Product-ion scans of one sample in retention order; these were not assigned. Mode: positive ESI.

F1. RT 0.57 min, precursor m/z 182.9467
{151.033: 255; 153.004: 215; 153.959: 334; 164.944: 207; 165.037: 354; 165.059: 207; 165.112: 286; 165.987: 581; 166.962: 549; 167.008: 236; 167.018: 999; 168.051: 191; 168.971: 191; 168.980: 505; 174.091: 191; 182.947: 892}

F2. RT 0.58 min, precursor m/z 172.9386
{152.973: 16; 153.953: 15; 153.967: 31; 154.968: 225; 154.990: 16; 155.043: 20; 155.976: 110; 156.916: 26; 156.967: 46; 156.975: 16; 158.002: 999; 158.053: 17; 158.960: 410; 159.117: 35}

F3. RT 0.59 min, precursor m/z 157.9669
{156.981: 20; 157.038: 52; 157.048: 370; 157.081: 26; 157.089: 19; 157.106: 26; 158.002: 999; 158.042: 13; 158.055: 14; 158.096: 971; 158.118: 20; 158.148: 16; 158.154: 49}

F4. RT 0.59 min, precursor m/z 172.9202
{153.960: 11; 153.968: 11; 154.967: 154; 155.970: 62; 156.017: 10; 156.920: 23; 156.966: 37; 156.974: 14; 158.003: 999; 158.044: 14; 158.965: 102; 159.019: 28; 170.795: 11}

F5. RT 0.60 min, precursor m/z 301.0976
{155.994: 201; 157.962: 162; 172.861: 168; 173.861: 173; 176.891: 318; 184.028: 168; 201.063: 173; 205.204: 162; 217.861: 999; 218.868: 391; 221.863: 286; 240.883: 374; 244.003: 184; 244.861: 201; 263.873: 296; 267.904: 274; 268.977: 223; 282.053: 810; 283.052: 324; 285.092: 207; 285.105: 218; 285.166: 547}

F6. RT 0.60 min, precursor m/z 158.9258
{158.002: 999; 158.040: 19; 158.051: 69; 158.096: 927; 158.122: 46; 158.154: 104; 158.960: 112; 159.014: 109; 159.075: 85; 159.091: 179; 159.100: 65; 159.115: 81}

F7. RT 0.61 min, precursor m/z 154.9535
{153.999: 79; 154.046: 83; 154.085: 105; 154.111: 79; 154.959: 97; 154.989: 999; 155.069: 79; 155.086: 264; 155.119: 83; 155.130: 79; 155.154: 290}

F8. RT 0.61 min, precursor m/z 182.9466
{151.963: 305; 154.136: 365; 155.148: 268; 155.977: 427; 156.987: 427; 159.972: 390; 163.052: 305; 165.040: 256; 165.053: 329; 167.005: 451; 167.081: 999; 167.145: 292; 174.936: 365; 182.943: 682}

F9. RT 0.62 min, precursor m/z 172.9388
{153.952: 68; 154.967: 26; 154.973: 13; 155.029: 10; 155.961: 23; 155.975: 48; 156.017: 21; 156.923: 15; 156.966: 11; 157.049: 14; 157.142: 43; 158.003: 999; 158.961: 270; 159.010: 50; 159.120: 33; 163.975: 22; 170.978: 25}

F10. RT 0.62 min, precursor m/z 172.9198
{153.943: 15; 153.988: 10; 154.971: 57; 154.983: 40; 155.012: 10; 155.964: 21; 155.974: 53; 156.920: 14; 156.959: 12; 156.966: 14; 157.977: 15; 158.002: 999; 158.958: 125; 158.967: 64; 159.003: 10; 159.011: 11; 159.075: 13; 159.105: 14}

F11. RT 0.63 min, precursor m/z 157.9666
{155.057: 999}

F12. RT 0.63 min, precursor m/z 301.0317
{171.871: 227; 173.944: 158; 209.015: 158; 217.863: 999; 220.868: 301; 230.892: 143; 244.872: 575; 251.008: 143; 254.815: 216; 258.875: 206; 258.886: 259; 258.982: 137; 260.900: 174; 267.900: 301; 268.009: 227; 268.978: 290; 272.013: 248; 282.060: 438; 283.052: 391; 285.043: 201; 285.104: 396; 285.173: 216}

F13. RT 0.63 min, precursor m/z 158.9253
{158.002: 989; 158.029: 58; 158.058: 17; 158.096: 999; 158.119: 60; 158.156: 31; 158.952: 19; 158.964: 87; 158.998: 72; 159.010: 23; 159.024: 22; 159.064: 40; 159.083: 35; 159.098: 195; 159.116: 58; 159.157: 46}

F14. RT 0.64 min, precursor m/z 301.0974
{212.960: 430; 217.860: 999; 217.871: 566; 218.871: 377; 220.862: 566; 236.152: 667; 242.867: 371; 244.866: 388; 258.888: 557; 263.861: 413; 265.876: 532; 266.987: 279; 266.998: 312; 267.072: 279; 267.872: 405; 267.964: 355; 268.901: 751; 268.982: 574; 283.051: 608; 283.094: 397; 285.106: 422; 286.110: 287}

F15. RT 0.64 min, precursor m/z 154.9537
{153.994: 47; 154.044: 52; 154.988: 999; 155.089: 275; 155.123: 86; 155.161: 52}

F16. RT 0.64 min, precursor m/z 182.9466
{151.032: 290; 152.975: 340; 165.040: 453; 165.058: 466; 165.130: 327; 166.960: 999; 167.008: 693; 167.958: 415; 167.970: 491; 168.945: 315; 168.989: 504; 176.182: 315; 177.111: 327}

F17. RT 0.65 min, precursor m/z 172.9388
{154.966: 136; 154.983: 22; 156.974: 19; 158.002: 999; 158.959: 220; 159.004: 64; 159.032: 13; 159.076: 14}

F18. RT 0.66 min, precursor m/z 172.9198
{153.957: 11; 154.967: 73; 155.975: 38; 156.927: 22; 156.967: 18; 158.002: 999; 158.960: 223; 159.006: 31}

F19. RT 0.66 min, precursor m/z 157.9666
{154.107: 999}

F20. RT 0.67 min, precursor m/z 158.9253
{158.003: 998; 158.052: 66; 158.096: 999; 158.887: 36; 158.959: 154; 158.999: 15; 159.017: 19; 159.047: 21; 159.077: 17; 159.099: 49; 159.111: 19; 159.123: 35}

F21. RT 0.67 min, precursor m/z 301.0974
{172.937: 254; 173.890: 347; 174.878: 355; 189.084: 254; 215.864: 500; 217.863: 692; 217.874: 381; 219.000: 262; 220.839: 279; 220.865: 381; 226.930: 364; 245.079: 415; 245.891: 330; 246.284: 398; 261.864: 262; 263.864: 355; 268.983: 389; 283.044: 237; 283.058: 305; 285.099: 999; 285.115: 696; 299.347: 372}

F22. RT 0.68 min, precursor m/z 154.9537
{153.806: 70; 153.960: 67; 154.002: 417; 154.049: 112; 154.058: 84; 154.969: 256; 154.981: 214; 154.990: 999; 155.058: 81; 155.071: 84; 155.084: 189; 155.094: 67; 155.157: 74}

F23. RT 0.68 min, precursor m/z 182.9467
{154.057: 333; 159.973: 433; 165.042: 799; 165.056: 383; 166.953: 999; 166.966: 383; 167.014: 716; 167.023: 516; 169.076: 383; 180.907: 466}

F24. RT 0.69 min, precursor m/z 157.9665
{153.047: 999}

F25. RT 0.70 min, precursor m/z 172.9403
{154.966: 114; 154.990: 20; 155.013: 16; 155.977: 29; 156.919: 48; 156.973: 14; 156.982: 23; 158.002: 999; 158.962: 220; 159.074: 10; 160.074: 16}

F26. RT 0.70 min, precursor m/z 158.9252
{158.002: 999; 158.028: 51; 158.098: 938; 158.155: 18; 158.962: 225; 159.000: 20; 159.043: 24; 159.062: 70; 159.090: 27; 159.101: 93; 159.117: 19}

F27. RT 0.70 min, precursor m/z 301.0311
{201.168: 374; 203.169: 278; 205.185: 374; 215.861: 374; 217.850: 529; 217.861: 999; 220.807: 345; 226.911: 531; 241.894: 527; 243.938: 326; 245.087: 297; 258.885: 927; 262.838: 297; 263.046: 460; 263.856: 268; 266.995: 978; 275.752: 470; 282.061: 470; 284.160: 278; 285.098: 748; 285.166: 374; 286.094: 680}

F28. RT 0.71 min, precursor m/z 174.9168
{155.977: 31; 156.920: 20; 156.966: 14; 156.972: 17; 158.003: 999; 158.959: 345; 159.006: 98; 159.026: 28; 159.046: 13; 159.105: 24; 159.961: 12; 166.059: 11}

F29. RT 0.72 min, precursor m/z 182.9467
{153.959: 292; 156.066: 284; 159.973: 184; 163.998: 177; 166.957: 698; 167.012: 999; 167.022: 161; 167.942: 184; 169.073: 192; 177.164: 177; 178.994: 192; 182.944: 476}

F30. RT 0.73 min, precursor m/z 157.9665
{156.965: 26; 157.047: 190; 157.079: 56; 157.089: 33; 157.107: 57; 157.123: 13; 158.001: 999; 158.054: 14; 158.095: 809; 158.124: 12; 158.155: 56}

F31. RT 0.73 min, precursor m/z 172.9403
{151.043: 12; 153.029: 15; 153.956: 21; 154.911: 22; 154.959: 21; 154.969: 52; 154.983: 16; 155.964: 49; 155.976: 81; 156.002: 16; 156.920: 21; 156.960: 39; 156.968: 62; 158.002: 999; 158.086: 15; 158.959: 326; 158.982: 25; 159.007: 14; 159.028: 33; 159.107: 15}

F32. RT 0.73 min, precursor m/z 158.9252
{157.102: 999}

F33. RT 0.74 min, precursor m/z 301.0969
{173.875: 254; 185.000: 347; 199.999: 321; 215.875: 432; 217.852: 355; 217.863: 957; 219.944: 229; 243.938: 229; 258.877: 321; 259.028: 220; 259.885: 449; 260.873: 398; 262.829: 203; 262.857: 863; 263.863: 999; 263.876: 364; 263.978: 237; 264.084: 220; 283.036: 220; 283.056: 237; 285.117: 212; 285.165: 398}

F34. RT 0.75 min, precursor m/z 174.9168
{155.094: 11; 155.965: 23; 155.977: 26; 155.984: 43; 156.019: 11; 156.920: 24; 156.968: 38; 156.979: 21; 157.095: 11; 157.972: 11; 158.002: 999; 158.024: 13; 158.089: 17; 158.961: 521; 159.001: 22; 159.009: 31; 159.025: 11; 159.103: 11; 159.963: 43; 160.095: 18; 161.004: 22}

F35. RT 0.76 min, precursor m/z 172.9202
{153.949: 16; 154.960: 35; 154.969: 50; 154.984: 40; 154.999: 22; 155.973: 92; 156.028: 11; 156.911: 12; 156.923: 43; 156.970: 36; 158.003: 999; 158.963: 189; 159.009: 18; 159.028: 39; 159.120: 12; 162.097: 11; 170.868: 12}

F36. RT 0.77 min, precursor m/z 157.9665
{154.914: 999}

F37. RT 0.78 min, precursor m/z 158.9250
{154.910: 999}

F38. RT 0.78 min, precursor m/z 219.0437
{156.012: 593; 157.010: 625; 159.022: 510; 163.960: 259; 167.919: 453; 177.005: 546; 177.157: 675; 177.962: 546; 178.123: 331; 178.132: 287; 178.992: 273; 179.991: 711; 180.969: 999; 184.035: 227; 199.923: 259; 199.995: 450; 200.005: 216; 201.014: 453; 202.142: 323; 207.030: 553; 207.040: 461; 219.044: 407}

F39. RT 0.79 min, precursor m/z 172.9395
{153.961: 12; 154.004: 19; 154.968: 56; 154.979: 12; 154.994: 38; 155.975: 45; 156.064: 22; 156.921: 92; 156.962: 19; 156.974: 24; 157.068: 12; 157.978: 12; 158.003: 999; 158.961: 229; 159.001: 28; 159.111: 23; 159.121: 11}

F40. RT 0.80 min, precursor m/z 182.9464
{152.973: 107; 153.989: 116; 154.131: 178; 159.970: 169; 164.986: 94; 165.059: 120; 165.086: 98; 165.922: 178; 166.960: 999; 168.020: 120; 168.057: 147; 169.052: 152}

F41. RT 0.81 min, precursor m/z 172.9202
{150.966: 16; 153.947: 23; 153.997: 13; 154.963: 108; 154.983: 23; 155.962: 13; 155.978: 49; 156.920: 52; 156.971: 30; 156.981: 14; 157.091: 16; 158.002: 999; 158.961: 351; 159.029: 26; 159.115: 13}

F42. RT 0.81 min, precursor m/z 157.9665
{156.961: 29; 157.026: 10; 157.050: 133; 157.086: 39; 157.100: 10; 157.105: 21; 157.137: 10; 157.143: 12; 158.003: 999; 158.054: 11; 158.097: 627; 158.145: 32; 158.153: 12}

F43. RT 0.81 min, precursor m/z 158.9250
{151.063: 999}

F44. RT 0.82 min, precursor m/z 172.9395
{149.990: 29; 154.968: 17; 154.989: 23; 155.971: 110; 156.919: 23; 156.970: 46; 156.989: 16; 157.003: 17; 158.003: 999; 158.962: 290}

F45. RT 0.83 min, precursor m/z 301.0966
{212.832: 256; 215.880: 238; 216.875: 385; 217.859: 999; 217.869: 421; 217.898: 284; 236.854: 247; 258.890: 621; 258.899: 927; 262.864: 238; 262.909: 403; 262.946: 385; 266.999: 550; 267.895: 339; 267.951: 275; 268.951: 495; 282.843: 330; 282.916: 238; 283.054: 467; 285.169: 641; 286.114: 568; 286.972: 330}

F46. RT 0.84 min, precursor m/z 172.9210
{153.964: 14; 154.967: 92; 154.995: 15; 155.970: 57; 155.984: 13; 156.919: 55; 156.964: 46; 156.978: 44; 157.974: 19; 158.003: 999; 158.962: 270; 159.003: 25; 159.040: 19; 159.094: 15}

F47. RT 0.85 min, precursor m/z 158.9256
{158.003: 662; 158.053: 26; 158.097: 999; 158.123: 19; 158.136: 14; 158.151: 22; 158.161: 32; 158.963: 320; 159.004: 39; 159.084: 19; 159.096: 78; 159.102: 73; 159.113: 14; 159.119: 15}

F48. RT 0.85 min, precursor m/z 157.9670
{157.041: 95; 157.048: 204; 157.086: 174; 157.103: 64; 157.135: 28; 158.003: 999; 158.052: 24; 158.097: 936; 158.155: 139}

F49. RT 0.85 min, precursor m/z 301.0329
{158.006: 247; 171.991: 183; 172.863: 192; 173.871: 197; 204.889: 219; 205.187: 317; 217.857: 999; 220.854: 206; 220.863: 234; 220.870: 181; 222.860: 176; 235.871: 324; 258.852: 233; 258.886: 621; 262.854: 338; 263.866: 289; 269.079: 240; 274.988: 233; 275.144: 211; 282.058: 402; 284.973: 388; 286.177: 247}

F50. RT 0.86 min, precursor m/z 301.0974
{172.861: 364; 213.017: 197; 217.863: 999; 218.866: 492; 218.875: 315; 219.916: 393; 219.957: 261; 220.854: 393; 226.929: 546; 235.877: 226; 258.883: 629; 260.882: 262; 261.888: 226; 261.982: 226; 262.855: 502; 263.870: 284; 268.968: 247; 282.926: 204; 283.032: 204; 285.106: 357; 285.184: 668; 286.109: 262}

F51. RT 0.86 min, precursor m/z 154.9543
{153.134: 999}

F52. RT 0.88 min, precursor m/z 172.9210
{153.055: 18; 153.976: 15; 154.958: 27; 154.968: 147; 154.989: 20; 154.999: 16; 155.957: 23; 155.968: 26; 155.974: 57; 156.009: 19; 156.924: 47; 156.965: 57; 157.104: 16; 158.002: 999; 158.954: 127; 158.961: 271; 158.998: 16; 159.020: 15; 169.195: 19}

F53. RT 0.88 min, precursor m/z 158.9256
{150.119: 999}

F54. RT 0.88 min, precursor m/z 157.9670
{155.831: 999}

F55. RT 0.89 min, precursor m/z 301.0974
{155.042: 395; 170.877: 316; 172.861: 829; 173.858: 355; 181.038: 487; 185.962: 408; 201.886: 395; 217.854: 556; 218.957: 355; 219.898: 553; 220.863: 922; 226.886: 622; 227.999: 369; 243.899: 672; 258.876: 408; 260.189: 342; 262.868: 369; 263.855: 513; 263.877: 527; 267.907: 948; 268.967: 369; 285.105: 999}

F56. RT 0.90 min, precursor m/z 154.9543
{153.966: 60; 153.996: 310; 154.004: 719; 154.076: 66; 154.109: 75; 154.992: 999; 155.084: 354; 155.092: 325}

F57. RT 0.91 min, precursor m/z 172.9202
{154.009: 19; 154.037: 13; 154.968: 103; 154.997: 12; 155.976: 19; 156.925: 41; 156.970: 27; 157.970: 17; 158.003: 999; 158.961: 214; 158.994: 10; 159.006: 21; 162.177: 14; 170.838: 11}

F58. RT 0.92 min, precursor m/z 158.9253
{158.003: 999; 158.050: 37; 158.097: 941; 158.117: 68; 158.157: 32; 158.963: 547; 159.007: 67; 159.018: 63; 159.062: 42; 159.073: 20; 159.085: 25; 159.095: 140; 159.116: 80}

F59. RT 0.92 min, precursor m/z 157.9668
{156.959: 13; 157.040: 74; 157.050: 377; 157.083: 92; 157.100: 29; 157.119: 12; 157.883: 13; 158.001: 999; 158.009: 288; 158.042: 16; 158.053: 72; 158.097: 823; 158.141: 37; 158.149: 37; 158.158: 41}

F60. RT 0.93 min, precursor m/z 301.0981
{174.869: 581; 174.942: 897; 205.184: 346; 238.884: 500; 243.116: 275; 244.866: 387; 245.898: 377; 254.923: 459; 255.038: 357; 258.891: 724; 261.244: 316; 262.227: 418; 262.839: 336; 262.860: 826; 266.980: 336; 267.909: 459; 268.934: 326; 282.054: 999; 283.050: 448; 285.090: 418; 285.103: 479; 286.953: 367}

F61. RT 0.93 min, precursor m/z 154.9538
{153.998: 409; 154.007: 195; 154.069: 105; 154.959: 78; 154.988: 999; 155.066: 98; 155.087: 234; 155.112: 74; 155.159: 164}

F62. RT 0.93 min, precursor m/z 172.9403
{153.945: 33; 154.964: 66; 154.984: 19; 155.964: 36; 155.978: 36; 156.015: 29; 156.921: 38; 156.928: 14; 156.964: 27; 156.975: 20; 157.977: 11; 158.002: 999; 158.071: 12; 158.960: 276; 158.998: 19; 159.012: 24; 159.024: 17; 160.104: 10; 165.058: 11; 167.949: 10}

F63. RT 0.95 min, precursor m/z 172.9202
{153.948: 10; 154.963: 62; 154.972: 39; 155.975: 45; 156.049: 10; 156.924: 30; 156.973: 38; 158.003: 999; 158.093: 11; 158.961: 342; 159.023: 21; 159.106: 22; 159.127: 12}

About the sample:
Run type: blank
Method: UPLC-QTOF DDA MS/MS, 1 uL injection
Project: Zostera 171106 CDWpeak 150-1200mz
MassIVE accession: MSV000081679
